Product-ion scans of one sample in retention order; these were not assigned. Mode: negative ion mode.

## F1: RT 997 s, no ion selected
strong (>30%): 635.64 744.88 789.54 826.60
medium (5-30%): 495.20 768.50

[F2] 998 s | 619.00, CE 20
strong (>30%): 414.93 434.92 498.89 518.90 538.92 558.85 598.88 618.92
medium (5-30%): 317.00 323.02 347.08 349.02 350.90 353.09 354.96 356.92 360.97 364.99 371.01 374.90 386.92 392.95 394.91 406.94 412.86 452.98 454.87 458.94 466.89 470.93 472.94 474.93 478.85 494.89 496.93 578.85

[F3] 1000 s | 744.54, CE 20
strong (>30%): 255.27 281.20 480.16 664.93 744.88
medium (5-30%): 313.05 325.05 338.91 350.99 363.07 369.99 372.90 375.13 388.91 406.89 421.96 436.86 452.85 460.23 476.89 482.80 484.94 498.99 530.92 540.82 564.84 584.86 600.87 622.94 626.96 680.96 684.88 685.02 704.72 724.90 744.34

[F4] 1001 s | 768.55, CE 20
strong (>30%): 255.27 304.20 326.98 412.00 416.89 472.01 472.89 497.85 498.95 508.98 520.87 524.83 542.88 544.79 564.90 604.90 621.03 624.89 628.83 638.89 708.85 768.84
medium (5-30%): 305.37 356.98 380.98 424.86 440.98 488.88 500.89 582.83 602.90 640.86 641.14 648.76 688.84 748.92

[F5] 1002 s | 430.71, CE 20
strong (>30%): 390.94 410.90 430.92
medium (5-30%): 282.98 302.96 305.03 306.94 310.96 317.00 323.04 326.94 330.98 342.92 346.97 350.94 362.96 366.92 370.93
weak (<5%): 121.05 171.06 197.01 231.04 234.97 247.00 261.29 284.95 287.01 297.00 313.10 324.96 333.12 344.95 348.91 364.93 371.33 402.95

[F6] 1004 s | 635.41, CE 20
strong (>30%): 344.97 351.00 370.98 406.91 430.94 474.94 490.92 494.88 514.86 534.97 554.86 574.89 589.50 594.86 614.91 615.85 635.44
medium (5-30%): 325.01 333.96 379.00 390.92 403.95 408.92 410.94 419.04 426.95 427.91 445.89 454.95 466.92 470.91 472.94 488.90 510.90 591.55 605.49

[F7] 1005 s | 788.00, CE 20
strong (>30%): 419.14 437.19 701.35
medium (5-30%): 153.03 281.21 283.25 417.15 435.20 436.13 452.02 457.97 529.90 583.84 787.95
weak (<5%): 255.22 283.77 299.86 401.90 413.96 419.66 437.94 467.95 473.96 492.21 513.95 537.95 563.87 603.89 663.88 668.12 727.87 767.96 788.33

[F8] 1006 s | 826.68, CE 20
strong (>30%): 303.19 323.03 342.94 363.09 368.92 377.98 395.03 415.01 419.25 430.91 441.00 471.01 538.99 546.89 548.92 558.86 577.84 582.86 596.90 598.91 618.91 620.84 622.80 640.92 646.86 660.93 666.87 679.03 680.91 706.90 726.80 766.85 786.90 806.77 826.76
medium (5-30%): 428.96

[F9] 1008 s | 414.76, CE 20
strong (>30%): 354.95 374.93 394.90 414.94
medium (5-30%): 219.06 239.12 250.97 253.08 270.99 290.95 307.01 310.95 314.99 326.92 328.95 331.01 335.00 346.96
weak (<5%): 146.95 179.00 183.01 217.25 231.07 243.00 268.97 278.99 287.03 309.04 317.08 332.98 336.97 348.92 351.01 357.06 386.95 395.31

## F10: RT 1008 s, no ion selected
strong (>30%): 408.86 415.68 458.75 635.60 745.33 790.00 810.00 833.29
medium (5-30%): 836.50

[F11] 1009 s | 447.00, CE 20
strong (>30%): 303.02 346.95 366.96 406.95 426.93 446.92
medium (5-30%): 183.00 243.06 274.95 281.01 282.93 301.01 307.09 316.99 318.93 320.95 322.99 326.95 338.98 340.96 342.96 359.02 360.99 363.04 382.95 386.91 387.13 401.00 402.99 407.35
weak (<5%): 161.10 278.99 299.05 313.02 336.93 344.90

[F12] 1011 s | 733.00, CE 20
strong (>30%): 352.97 376.94 428.91 468.87 485.03 488.95 508.90 526.89 528.83 532.92 564.88 568.89 612.90 632.86 672.93 692.89 712.83 732.85
medium (5-30%): 356.95 363.02 392.94 402.98 406.96 410.96 440.84 446.93 450.82 478.91 498.89 504.91 516.84 536.84 548.92 566.90 586.94 664.90

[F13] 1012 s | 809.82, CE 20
strong (>30%): 303.21 419.21 437.23 519.94 669.87 723.29 769.84 809.84
medium (5-30%): 304.05 338.04 398.96 413.89 416.02 459.91 483.92 486.07 495.86 497.87 509.94 514.00 517.98 521.92 522.77 527.94 537.94 541.33 544.01 565.91 585.87 605.95 645.96 663.94 665.90 689.77 749.97 789.87

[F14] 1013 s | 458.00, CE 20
strong (>30%): 397.96 417.93 437.90 457.91 458.13
medium (5-30%): 211.23 308.04 311.95 313.91 315.90 317.93 326.02 328.00 330.00 334.00 335.91 338.02 347.89 349.98 354.08 357.93 367.96 369.92 374.94 378.05 393.98 410.05 411.95 413.93 438.16 438.66
weak (<5%): 191.97 297.94 312.38 349.03 373.91

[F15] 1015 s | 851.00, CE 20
strong (>30%): 299.21 329.00 332.88 335.01 338.95 346.95 380.88 390.93 424.97 442.94 454.93 458.91 468.94 475.01 476.90 482.95 490.93 492.90 544.85 546.88 562.91 582.85 584.94 593.04 598.86 606.90 626.89 644.91 666.86 726.84 730.90 750.87 770.88 790.83 830.78 850.78

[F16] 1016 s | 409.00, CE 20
strong (>30%): 304.97 328.93 348.98 368.98 388.89 408.94 409.17
medium (5-30%): 216.96 224.95 257.09 264.96 283.06 285.00 301.00 303.01 305.55 308.97 319.05 320.92 323.03 324.98 341.00 342.91 344.96 363.11 365.00 389.17 391.00
weak (<5%): 139.02 219.06 244.99 259.06 281.07 345.99 381.02 389.37

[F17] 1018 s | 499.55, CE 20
strong (>30%): 399.96 479.95 499.25 499.90
medium (5-30%): 242.99 307.94 310.99 311.95 315.05 315.98 324.12 326.13 332.02 334.02 335.03 335.99 344.06 351.96 353.99 355.96 356.94 369.96 372.01 374.00 375.03 375.96 379.92 395.95 399.03 411.84 415.90 418.91 419.96 439.91 453.33 459.90

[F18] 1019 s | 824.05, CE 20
strong (>30%): 283.27 313.00 405.19 718.38 745.83 783.92 823.85 824.14
medium (5-30%): 255.16 303.08 303.27 382.94 413.99 417.20 419.11 423.22 480.25 502.95 516.99 517.89 537.92 539.05 560.19 569.94 579.86 606.83 643.88 683.87 703.79
weak (<5%): 513.97 555.92

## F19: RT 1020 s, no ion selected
strong (>30%): 789.13
medium (5-30%): 405.40 811.10 835.63 838.33 849.00

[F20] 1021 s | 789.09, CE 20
strong (>30%): 283.25 419.17 420.17 437.17 438.17 702.34
medium (5-30%): 153.01 153.29 284.25 417.13 418.11 419.65 435.15 436.17 437.67 438.75 701.36 702.62
weak (<5%): 281.26 418.27 420.43 702.95 789.40

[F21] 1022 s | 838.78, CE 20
strong (>30%): 283.24 331.24 419.16 437.16 751.33
medium (5-30%): 153.05 333.25 420.23 467.19 752.33
weak (<5%): 332.20 409.27 421.09 439.32 485.14

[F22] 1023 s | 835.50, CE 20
strong (>30%): 283.26 419.17 420.18 437.14 438.18 748.34
medium (5-30%): 152.96 284.27 327.17 328.10
weak (<5%): 330.29 436.06 438.95 463.25 464.12 481.12 835.33

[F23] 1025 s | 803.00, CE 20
strong (>30%): 297.20 298.28 298.95 324.86 335.06 358.97 363.01 386.95 388.89 417.13 419.19 420.16 421.05 435.15 437.15 438.12 438.41 471.02 490.92 498.86 506.89 510.96 570.78 574.87 698.97 726.70 744.78
medium (5-30%): 338.96 354.91 357.21 398.96 405.05 433.05 460.92 578.91 738.97

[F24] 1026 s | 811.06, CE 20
strong (>30%): 283.27 303.19 304.29 419.19 420.18 437.21 438.15 724.33
medium (5-30%): 152.98 255.25 284.23 303.77 331.22 332.25 386.98 391.14 399.05 409.09 416.85 418.87 426.91 430.99 439.22 440.11 460.11 474.92 476.89 479.03 523.00 536.89 547.09 554.80 602.95 606.90 666.84 690.92

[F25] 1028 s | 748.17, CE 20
strong (>30%): 380.00 439.91 459.90 475.89 646.60 670.54 708.54 728.50 747.84 748.47
medium (5-30%): 148.00 259.24 283.23 305.10 316.92 329.35 351.04 362.90 365.92 375.07 388.90 394.01 402.96 405.01 436.15 455.85 462.19 525.80 563.95 608.65 672.63 683.90 689.56 708.78 727.60 730.54

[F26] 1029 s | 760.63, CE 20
strong (>30%): 391.14 409.15 673.32
medium (5-30%): 152.99 255.23 281.15 283.24 362.80 389.11 391.78 417.15 419.19 435.20 437.19 740.50 760.44
weak (<5%): 337.00 417.66

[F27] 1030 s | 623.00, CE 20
strong (>30%): 602.66 604.60
medium (5-30%): 300.89 309.01 318.93 323.00 327.05 335.00 350.98 356.96 360.88 374.97 376.99 391.00 394.96 404.85 414.94 417.02 430.91 434.94 437.00 438.99 462.72 464.76 522.60 524.93 526.90 544.65 560.80 562.81 582.65 582.91 584.62 586.61 603.66 622.84

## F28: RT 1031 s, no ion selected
strong (>30%): 420.20 446.29 838.43

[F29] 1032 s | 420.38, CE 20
strong (>30%): 420.73
medium (5-30%): 360.78 400.80 402.81
weak (<5%): 121.10 159.02 165.11 169.03 225.00 267.34 278.95 298.83 300.81 307.95 316.96 321.01 341.00 356.81 357.05 358.95 359.95 364.85 380.81 382.77 382.99 384.90 399.89 401.85 403.15 420.15

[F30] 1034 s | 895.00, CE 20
strong (>30%): 325.00 329.04 346.90 350.98 353.05 358.84 360.88 372.90 378.99 380.87 400.91 412.94 416.98 418.95 419.16 432.87 434.91 442.94 444.90 472.96 480.00 489.00 491.04 498.85 520.86 540.87 542.94 566.90 598.86 626.86 646.91 730.74 814.75 854.79 856.44 874.93

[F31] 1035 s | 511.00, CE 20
strong (>30%): 492.70 510.94
medium (5-30%): 302.99 326.99 346.94 349.04 358.84 366.92 410.89 414.72 447.04 470.90 490.91 493.22
weak (<5%): 172.97 209.04 300.96 306.92 318.95 320.95 322.97 328.95 336.87 338.90 342.91 344.99 356.80 361.00 370.94 379.01 383.04 386.91 388.95 418.69 438.94 450.91

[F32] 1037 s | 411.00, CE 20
strong (>30%): 350.99 390.93 410.91
medium (5-30%): 145.03 153.02 154.96 208.98 222.99 236.96 246.96 257.05 266.97 302.97 306.98 310.96 317.23 323.07 326.95 330.95 336.87 346.95 367.05 370.95 392.90
weak (<5%): 147.15 194.99 199.01 218.05 234.96 241.03 243.00 250.99 280.99 282.96 316.95 351.45

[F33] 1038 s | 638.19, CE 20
strong (>30%): 311.05 313.25 367.75 426.00 577.85 637.83
medium (5-30%): 301.06 309.91 349.80 377.95 383.08 388.94 389.91 405.91 414.13 425.01 433.95 444.98 467.88 477.78 494.93 537.86 557.90 617.84

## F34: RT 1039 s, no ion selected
strong (>30%): 789.20

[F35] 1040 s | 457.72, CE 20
strong (>30%): 457.92
medium (5-30%): 133.01 172.19 183.01 199.00 200.96 230.02 239.00 245.98 247.97 275.80 310.95 322.00 329.99 333.98 335.95 349.97 353.97 357.94 358.88 364.91 365.95 373.97 375.07 377.76 377.98 394.10 396.46 397.99 409.90 411.76 417.95 430.02 437.87 438.85 440.01

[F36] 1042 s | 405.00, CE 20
strong (>30%): 404.94
medium (5-30%): 116.94 119.10 151.24 179.00 186.10 189.07 193.00 197.12 256.97 261.05 282.95 300.96 302.92 304.90 312.82 318.96 320.98 323.10 324.98 340.95 344.97 359.00 364.93 384.94 386.90
weak (<5%): 172.08 186.99 187.25 191.03 217.01 241.12 245.00 280.92 338.95 345.30

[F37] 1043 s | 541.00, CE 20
strong (>30%): 336.96 356.97 376.96 379.00 396.98 520.90 540.88
medium (5-30%): 300.98 305.00 308.94 312.99 317.00 318.97 321.02 329.00 331.00 332.98 347.03 350.94 353.00 354.94 358.99 372.98 374.90 381.02 394.94 399.04 412.91 416.88 438.79 440.85 456.86 480.91 482.86 500.91 522.82

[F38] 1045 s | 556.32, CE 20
strong (>30%): 238.97 299.08 312.92 315.95 324.92 329.00 352.96 360.09 370.89 382.90 391.86 393.95 395.85 402.90 405.02 512.00 515.88 536.89
medium (5-30%): 147.96 218.96 279.04 301.02 316.98 319.02 348.91 355.92 363.98 372.93 377.94 383.85 389.84 392.43 429.89 436.90 510.31 518.04

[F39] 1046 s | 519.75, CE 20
strong (>30%): 335.97 519.96
medium (5-30%): 215.10 243.11 298.00 309.10 311.03 312.94 315.14 316.00 328.00 329.95 334.05 338.98 345.99 346.90 347.19 348.92 351.93 358.49 360.08 369.92 376.01 412.96 417.10 431.11 435.94 439.95 455.68 475.80 479.89 480.79 482.84 483.79 499.86 501.82

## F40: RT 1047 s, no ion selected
strong (>30%): 446.71 519.33

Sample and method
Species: Mus musculus
Instrument: ABI Sciex 5500 QTrap
Study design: Lipidomics of mouse embryonic lenses at E18.5 comparing Gpx4 knockout with wild type to test how GPX4 loss affects phospholipids and oxidized phospholipids. Four pooled lens samples per genotype were each acquired with three scan types.
Time: embryonic day 18.5
Genotype: wild type
Method: precursor scan 283, negative mode, C18
Material: embryonic eye lens
Sample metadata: chromatography: Reversed phase; Thermo Accucore C18 (100 x 4.6mm, 2um)
Title: Deficiency in glutathione peroxidase 4 (GPX4) results in abnormal lens development and newborn cataract
